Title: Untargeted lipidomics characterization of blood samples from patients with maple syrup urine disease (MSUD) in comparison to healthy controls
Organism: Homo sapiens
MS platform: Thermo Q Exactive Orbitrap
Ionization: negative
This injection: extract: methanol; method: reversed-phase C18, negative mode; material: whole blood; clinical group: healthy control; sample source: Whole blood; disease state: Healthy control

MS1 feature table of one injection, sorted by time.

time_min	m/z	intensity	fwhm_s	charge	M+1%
4.37	421.226	1.7e4	4	-	-
4.37	129.091	1.6e4	13	-	-
4.38	321.211	3.4e4	60	-	-
4.38	248.080	1.7e4	3	-	-
4.38	339.233	1.5e4	19	-	-
4.39	567.006	5.1e4	29	-	-
4.39	426.136	2.4e4	38	-	-
4.39	315.254	1.8e4	16	-	-
4.39	653.536	1.5e4	3	-	-
4.39	217.071	1.5e4	12	-	-
4.39	309.280	1.5e4	3	-	-
4.41	191.107	1.7e4	3	-	-
4.42	1305.954	2.2e4	22	-	-
4.42	595.542	2.0e4	13	-	-
4.42	299.187	1.9e4	10	-	-
4.42	239.159	1.9e4	25	-	-
4.42	195.150	1.8e4	22	-	-
4.43	469.029	7.5e4	29	-	-
4.43	403.197	2.1e4	19	-	-
4.43	437.291	2.1e4	6	-	-
4.43	387.203	1.6e4	8	-	-
4.43	193.853	1.6e4	13	-	-
4.43	238.074	1.6e4	4	-	-
4.44	283.155	2.1e4	19	-	-
4.44	225.025	1.6e4	12	-	-
4.45	179.074	2.2e4	29	-	-
4.45	247.119	1.9e4	38	-	-
4.45	811.533	1.7e4	3	-	-
4.45	437.177	1.5e4	8	-	-
4.45	135.893	1.3e4	8	-	-
4.46	255.246	2.6e4	14	-	-
4.46	269.139	1.6e4	5	-	-
4.46	645.327	1.6e4	4	-	-
4.46	557.333	1.6e4	4	-	-
4.46	384.147	2.2e4	30	-	-
4.46	381.245	1.8e4	9	-	-
4.46	237.950	1.3e4	3	-	-
4.47	418.974	2.8e4	30	-	-
4.47	311.154	2.6e4	7	-	-
4.47	298.247	1.8e4	11	-	-
